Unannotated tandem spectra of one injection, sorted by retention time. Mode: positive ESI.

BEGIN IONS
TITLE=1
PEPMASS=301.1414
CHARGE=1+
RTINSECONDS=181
84.961 9
86.098 6
89.060 33
116.968 21
133.087 18
183.015 20
255.094 9
256.094 6
256.885 8
257.086 69
261.187 7
263.984 6
278.110 6
279.110 8
280.102 75
283.178 7
289.054 8
301.145 100
END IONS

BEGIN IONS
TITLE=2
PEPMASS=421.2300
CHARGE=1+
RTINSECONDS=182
84.082 14
86.098 5
89.061 5
129.104 3
136.078 4
146.984 42
149.025 5
203.047 5
221.058 7
250.944 4
278.190 3
321.151 30
322.152 3
394.307 4
421.231 100
END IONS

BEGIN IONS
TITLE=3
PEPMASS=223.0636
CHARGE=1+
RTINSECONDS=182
93.070 10
113.964 23
119.049 16
125.073 8
131.976 9
141.959 18
149.025 18
155.975 47
156.984 16
159.969 28
165.057 15
174.996 9
176.981 29
177.956 31
178.122 17
199.996 31
200.975 49
223.063 100
END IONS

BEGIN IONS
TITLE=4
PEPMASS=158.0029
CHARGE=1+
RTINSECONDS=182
78.998 8
88.969 10
90.948 10
97.008 36
102.092 5
106.992 46
107.951 9
108.958 3
113.964 10
115.087 3
125.003 100
125.961 10
128.951 45
131.974 5
135.945 25
146.961 33
153.956 17
158.003 3
END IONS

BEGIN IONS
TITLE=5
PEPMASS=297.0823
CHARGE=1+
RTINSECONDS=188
83.087 4
84.961 10
87.045 18
91.058 18
114.962 5
204.936 5
225.026 4
225.047 12
232.931 25
239.090 4
250.943 21
266.998 30
268.002 4
281.051 21
282.054 4
283.030 100
284.031 27
285.033 9
END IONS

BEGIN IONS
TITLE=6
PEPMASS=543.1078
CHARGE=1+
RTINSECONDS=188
77.922 3
84.046 5
84.081 30
86.098 19
89.061 4
102.056 6
119.943 3
120.082 7
129.104 17
136.077 14
197.082 11
225.063 4
232.917 3
300.067 5
301.063 5
302.064 7
426.168 4
543.107 100
END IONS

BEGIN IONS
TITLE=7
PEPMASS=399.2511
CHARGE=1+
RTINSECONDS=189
83.087 24
84.082 4
85.103 4
98.985 14
101.061 18
101.098 30
111.045 16
115.077 4
129.056 9
140.069 7
143.012 16
147.066 8
199.076 100
200.078 7
296.298 18
299.161 34
301.983 5
END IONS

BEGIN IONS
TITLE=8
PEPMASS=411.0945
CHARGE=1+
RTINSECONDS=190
78.050 1
84.046 1
84.082 4
86.969 1
129.046 1
129.104 1
136.077 1
189.018 2
301.146 5
355.231 2
360.871 2
408.182 1
411.093 100
END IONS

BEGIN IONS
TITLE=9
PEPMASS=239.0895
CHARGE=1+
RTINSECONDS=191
84.961 10
89.060 90
90.064 6
95.087 9
103.076 4
105.034 14
107.087 4
109.103 10
133.086 34
163.077 11
177.114 9
191.975 8
194.943 36
195.124 7
195.141 10
217.959 29
225.046 9
239.089 100
END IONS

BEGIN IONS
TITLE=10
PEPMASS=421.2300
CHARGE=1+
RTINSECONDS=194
81.985 2
84.077 2
84.082 7
86.098 2
105.072 2
146.982 27
161.061 2
203.047 3
221.058 10
233.878 2
242.013 2
278.081 2
284.867 2
300.006 2
310.681 2
321.143 28
322.153 3
421.232 100
END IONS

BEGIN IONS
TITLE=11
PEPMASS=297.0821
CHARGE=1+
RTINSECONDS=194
84.961 10
87.045 15
91.059 21
95.087 4
167.056 4
225.026 4
225.046 14
232.932 22
233.108 4
250.938 20
266.999 31
268.003 4
281.051 23
282.056 9
283.001 8
283.030 100
284.036 34
285.034 12
END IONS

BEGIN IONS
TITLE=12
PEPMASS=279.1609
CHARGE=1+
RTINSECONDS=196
80.949 2
84.960 4
149.023 100
150.027 11
167.036 3
200.922 3
215.097 2
218.933 3
219.060 3
228.917 4
233.073 3
233.110 8
251.116 10
256.913 4
257.047 2
257.087 6
274.923 3
279.162 5
END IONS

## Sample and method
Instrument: Q Exactive
Study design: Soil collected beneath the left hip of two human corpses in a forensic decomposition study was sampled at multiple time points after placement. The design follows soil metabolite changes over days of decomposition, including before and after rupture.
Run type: blank
Dataset: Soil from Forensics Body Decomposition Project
